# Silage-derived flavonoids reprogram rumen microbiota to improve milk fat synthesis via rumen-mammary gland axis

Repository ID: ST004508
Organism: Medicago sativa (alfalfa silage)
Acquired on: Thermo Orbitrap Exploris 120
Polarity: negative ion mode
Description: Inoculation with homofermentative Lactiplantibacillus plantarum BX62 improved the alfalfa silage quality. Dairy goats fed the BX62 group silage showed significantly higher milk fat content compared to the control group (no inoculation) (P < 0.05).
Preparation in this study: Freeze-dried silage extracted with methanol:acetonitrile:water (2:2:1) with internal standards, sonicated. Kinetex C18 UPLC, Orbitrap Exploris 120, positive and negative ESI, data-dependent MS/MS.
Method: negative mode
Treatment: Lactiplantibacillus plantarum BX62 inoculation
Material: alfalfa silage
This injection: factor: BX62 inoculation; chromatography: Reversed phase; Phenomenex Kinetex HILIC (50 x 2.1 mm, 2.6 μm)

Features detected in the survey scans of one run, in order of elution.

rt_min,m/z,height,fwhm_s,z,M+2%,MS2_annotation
3.64,771.2838,1.7e7,3,2,-,
3.64,116.9280,1.2e7,85,-,-,
3.64,591.0676,1.1e7,3,1,44,
3.64,734.2655,9.8e6,3,2,-,
3.65,285.0389,1.5e9,4,1,2,
3.65,571.0858,1.1e8,3,1,8,
3.65,301.0339,4.2e7,4,1,2,
3.65,779.2809,9.2e6,3,2,-,
3.65,599.2397,8.5e6,4,2,-,
3.66,698.2549,1.5e7,3,2,-,
3.66,607.0620,1.0e7,3,1,33,
3.67,199.1330,2.1e7,6,1,-,C11H19O3-
3.67,706.2525,1.1e7,3,2,-,
3.68,267.0288,2.4e7,3,1,-,
3.68,563.2294,8.8e6,3,2,-,
3.68,211.1330,1.6e7,3,1,-,
3.69,420.2060,3.4e7,3,2,-,
3.70,323.1851,1.6e7,4,1,-,C18H27O5-
3.70,427.2318,2.7e7,4,2,-,
3.70,795.4515,1.4e7,4,1,13,
3.71,435.2293,9.9e6,4,2,-,
3.72,811.4456,9.8e6,6,1,-,
3.72,363.1926,4.0e7,4,1,32,
3.72,390.2115,2.3e7,5,-,-,
3.73,327.2161,7.5e8,4,1,2,
3.73,655.4401,8.1e7,3,1,-,C36H63O10-
3.73,215.1279,3.5e7,3,1,-,C11H19O4-
3.74,377.1586,1.2e7,3,1,-,C20H25O7-
3.75,429.0809,3.5e7,4,1,4,C21H17O10-
3.75,201.1487,1.5e7,4,1,-,
3.75,957.5026,3.5e7,4,1,17,
3.77,495.1886,1.0e7,5,1,-,
3.77,624.2870,9.3e6,4,2,-,
3.77,470.2320,8.5e6,4,2,-,
3.77,497.2044,1.5e7,4,1,-,
3.77,507.2503,9.6e6,4,2,-,
3.78,964.4914,1.0e7,3,2,-,
3.79,485.2373,9.9e7,4,2,-,
3.79,971.4816,5.3e7,3,1,16,
3.79,971.9833,2.3e7,3,2,-,
3.80,399.0703,2.2e8,4,1,4,C20H15O9-
3.80,331.2476,3.0e7,3,1,3,
3.80,277.0341,2.0e7,4,1,-,C13H9O7-
3.80,227.1278,1.6e8,3,1,1,C12H19O4-
3.80,183.1381,4.6e7,3,1,-,C11H19O2-
3.80,269.0806,8.5e6,3,1,-,
3.82,619.3827,1.5e7,3,1,8,C35H55O9-
3.82,413.2158,1.2e7,5,2,-,
3.82,955.4868,1.2e7,4,1,-,
3.83,213.1486,1.4e8,3,1,1,
3.83,825.4244,3.6e7,4,1,13,
3.83,215.1278,2.5e7,3,1,-,
3.83,412.2084,2.1e7,4,2,-,
3.83,197.1174,1.2e7,3,1,-,
3.84,301.2007,1.8e7,3,1,-,C16H29O5-
3.85,665.3880,2.4e7,4,1,-,
3.85,657.4557,1.5e7,3,1,-,
3.85,815.4766,1.5e7,4,1,15,
3.85,199.1330,9.1e6,3,1,-,
3.85,329.2317,2.9e8,3,1,2,
3.85,339.1795,3.9e7,4,2,-,
3.85,365.2082,1.9e7,3,1,31,
3.85,659.4712,1.9e7,3,1,10,
3.85,679.3670,1.4e7,4,1,11,C36H55O12-
3.85,763.3517,9.7e6,29,-,-,C39H55O15-
3.85,811.4453,9.4e6,4,1,-,C42H67O15-
3.86,278.1385,2.4e7,3,1,-,C15H20NO4-
3.87,287.2215,1.1e8,3,1,2,C16H31O4-
3.88,669.4191,9.5e7,4,1,9,C36H61O11-
3.88,299.0547,2.0e7,3,1,-,
3.88,707.3984,1.3e7,6,1,13,C38H59O12-
3.89,332.1900,5.1e7,5,2,-,
3.90,329.2219,1.1e7,2,1,-,
3.90,195.1381,1.9e7,3,1,-,
3.91,229.1434,1.7e8,3,1,1,C12H21O4-
3.92,239.1278,4.4e7,3,1,-,C13H19O4-
3.92,225.1486,2.9e7,3,1,-,C13H21O3-
3.92,499.2529,2.2e7,4,2,-,
3.92,312.1228,1.4e7,3,1,-,C18H18NO4-
3.92,223.1330,4.1e7,3,1,-,C13H19O3-
3.92,325.2008,2.7e7,16,-,-,C18H29O5-
3.93,309.2058,7.3e7,7,1,-,
3.93,521.2479,2.3e7,4,2,-,
3.93,403.3048,1.4e7,3,1,-,C22H43O6-
3.93,307.1902,5.6e7,6,1,-,
3.93,440.2999,9.5e6,4,1,-,C24H42NO6-
3.93,399.2371,9.1e6,5,1,-,C21H35O7-
3.93,343.1051,8.6e6,5,1,-,
3.94,305.1746,2.3e7,4,1,-,C18H25O4-
3.94,957.5045,1.6e7,4,1,18,
3.95,649.3932,1.3e7,4,1,-,
3.95,477.2217,1.2e7,4,2,-,
3.95,329.2319,1.5e8,5,1,2,
3.95,507.2322,3.8e7,4,2,-,
3.95,215.1643,1.5e7,3,1,-,C12H23O3-
3.95,955.4482,1.3e7,4,1,-,
3.96,548.2531,2.4e7,5,2,-,
3.96,331.2478,2.3e7,5,1,3,
3.96,433.2137,1.8e7,4,2,-,
3.97,241.1435,3.1e7,3,1,-,
